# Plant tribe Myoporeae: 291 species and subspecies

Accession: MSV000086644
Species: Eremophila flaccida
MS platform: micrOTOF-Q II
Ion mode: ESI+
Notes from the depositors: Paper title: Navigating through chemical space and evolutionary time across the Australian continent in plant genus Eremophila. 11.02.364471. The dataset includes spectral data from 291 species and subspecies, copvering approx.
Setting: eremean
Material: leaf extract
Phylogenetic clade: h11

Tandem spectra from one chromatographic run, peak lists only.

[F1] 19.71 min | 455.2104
strong (>30%): 165.0191 269.0840
medium (5-30%): 69.0704 143.0861 201.1659 203.1982 257.0847 270.0829 351.1538 439.3427

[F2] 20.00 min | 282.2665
strong (>30%): 69.0689 81.0686 83.0856 95.0864 97.1005 100.0766
medium (5-30%): 71.0856 79.0546 93.0703 114.0909

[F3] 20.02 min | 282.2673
strong (>30%): 69.0694 83.0848 97.1012 100.0756
medium (5-30%): 71.0857 93.0682 95.0843 97.0649 111.0777 114.0893

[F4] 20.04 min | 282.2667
strong (>30%): 69.0691 71.0844 81.0693 83.0852 95.0849 97.1006 100.0743 121.0994
medium (5-30%): 67.0529 114.0902

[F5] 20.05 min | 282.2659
strong (>30%): 69.0694 71.0850 81.0689 83.0849 95.0857 97.1007 100.0757 121.1006
medium (5-30%): 85.1004 97.0647

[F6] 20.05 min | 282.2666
strong (>30%): 69.0693 71.0849 83.0848 97.1009
medium (5-30%): 81.0692 95.0879 97.0651 100.0758 114.0912 121.1005

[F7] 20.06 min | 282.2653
strong (>30%): 69.0698 71.0852 83.0855 95.0849 97.1012 100.0734 114.0904
medium (5-30%): 81.0707 107.0848 121.1011

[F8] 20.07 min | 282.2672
strong (>30%): 69.0698 71.0854 81.0695 83.0856 93.0694 95.0850 97.1008 114.0896 121.1007
medium (5-30%): 97.0631

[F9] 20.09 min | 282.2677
strong (>30%): 69.0692 71.0854 81.0685 83.0844 86.0591 95.0843 97.0624 97.1026 100.0751 114.0911

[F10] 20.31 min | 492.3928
strong (>30%): 109.0992 111.0813 127.1130 161.1317 201.1650 219.1732 237.1856
medium (5-30%): 93.0707 95.0859 159.1189

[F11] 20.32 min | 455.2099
strong (>30%): 269.0817
medium (5-30%): 109.1022 143.0815 144.0884 157.1026 165.0203 199.1451 203.1782 257.0777 270.0842

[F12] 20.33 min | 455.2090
strong (>30%): 269.0791
medium (5-30%): 81.0690 109.0995 143.0835 157.1004 165.0191 173.1360 199.1455 257.0794 270.0844

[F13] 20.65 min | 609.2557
strong (>30%): 609.2648
medium (5-30%): 531.2365 549.2258 591.2727 592.2858

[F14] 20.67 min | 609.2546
strong (>30%): 591.2438
medium (5-30%): 355.1346 404.2053 550.2498

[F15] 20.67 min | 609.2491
strong (>30%): 554.4069 591.2477 592.2849
medium (5-30%): 413.3805

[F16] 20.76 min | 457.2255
strong (>30%): 307.0953
medium (5-30%): 145.0942 203.0327 203.1758 221.1912 261.1454 269.0884 283.0957 308.0945 353.1742

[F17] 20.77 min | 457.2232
strong (>30%): 307.0958 308.0989
medium (5-30%): 119.0850 147.1171 203.0336 203.1814 269.0869 283.1026 457.2296
weak (<5%): 191.1894

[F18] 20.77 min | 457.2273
strong (>30%): 307.0947 457.2258
medium (5-30%): 130.0708 133.1613 157.0985 201.1684 203.0320 269.0796 283.1045 308.0921

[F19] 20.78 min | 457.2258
strong (>30%): 307.0949
medium (5-30%): 119.0869 145.1002 148.1102 179.0340 203.0375 269.0796 283.0916 308.0985 309.1016

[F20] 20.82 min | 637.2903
strong (>30%): 581.2349
medium (5-30%): 525.2082 581.3973 582.2330

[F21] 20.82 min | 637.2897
strong (>30%): 581.2418 582.2472
medium (5-30%): 393.0860 433.2710 525.1848 583.2390

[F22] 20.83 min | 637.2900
strong (>30%): 581.2424 582.2460
medium (5-30%): 393.1184 454.2614 525.1807 525.2525 583.2320

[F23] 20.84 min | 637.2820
strong (>30%): 581.2421
medium (5-30%): 147.1357 221.1106 327.0783 393.0865 525.1752 526.1844 582.2540 583.2287

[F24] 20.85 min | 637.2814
strong (>30%): 581.2426 582.2364
medium (5-30%): 525.1855 572.9272 583.3854

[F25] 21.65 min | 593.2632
strong (>30%): 533.2524
medium (5-30%): 533.3605 534.2648

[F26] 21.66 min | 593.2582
strong (>30%): 533.2591
medium (5-30%): 177.1278 534.2479 535.3945 566.2881

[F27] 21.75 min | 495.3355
strong (>30%): 495.3379
medium (5-30%): 159.0780 275.1137 493.3694
weak (<5%): 263.2183

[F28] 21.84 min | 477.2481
strong (>30%): 269.0789
medium (5-30%): 123.1250 136.1148 159.1152 165.0161 177.1627 203.1850 297.1110 459.2535 460.2544

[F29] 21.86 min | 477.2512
strong (>30%): 269.0795
medium (5-30%): 81.0668 105.0728 165.0173 203.1741 257.0761 270.0805 283.0974 459.2491 477.2485

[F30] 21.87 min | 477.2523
strong (>30%): 269.0803
medium (5-30%): 149.1199 177.1652 203.1768 221.1870 270.0807 283.0911 335.1462 403.1829 459.2526

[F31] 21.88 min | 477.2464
strong (>30%): 269.0814 459.2529
medium (5-30%): 165.0202 203.1778 203.2169 270.0783 271.0717 283.0932 335.1227 460.2589

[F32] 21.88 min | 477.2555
strong (>30%): 269.0787
medium (5-30%): 109.1017 161.1370 165.0170 177.1638 270.0845 283.0948 459.2455 459.2936 460.2452

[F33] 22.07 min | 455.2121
strong (>30%): 165.0174 269.0826
medium (5-30%): 105.0671 119.0966 131.0847 181.0456 187.1522 351.1540 421.2961 439.3852

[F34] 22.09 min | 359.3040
strong (>30%): 71.0850 81.0699 83.0864 85.1007 95.0851 97.1005 109.1016
medium (5-30%): 99.1145 111.1144 267.2664

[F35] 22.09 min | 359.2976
strong (>30%): 71.0851 81.0698 83.0847 85.1004 95.0854 97.1010 109.1022 267.2661
medium (5-30%): 69.0684 111.1146

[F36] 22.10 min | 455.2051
strong (>30%): 131.0858 269.0812 270.0844
medium (5-30%): 145.1004 161.1100 165.0187 181.0486 187.1420 203.1774 367.2131

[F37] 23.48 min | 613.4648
strong (>30%): 81.0719 95.0788 135.1174 241.2307 259.1960 261.2184 335.2567 336.2667 337.2712 595.4572

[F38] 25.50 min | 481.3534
strong (>30%): 277.1752
medium (5-30%): 278.1815 278.2478 425.4109

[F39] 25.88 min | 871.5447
strong (>30%): 592.2532 593.2695 702.4270
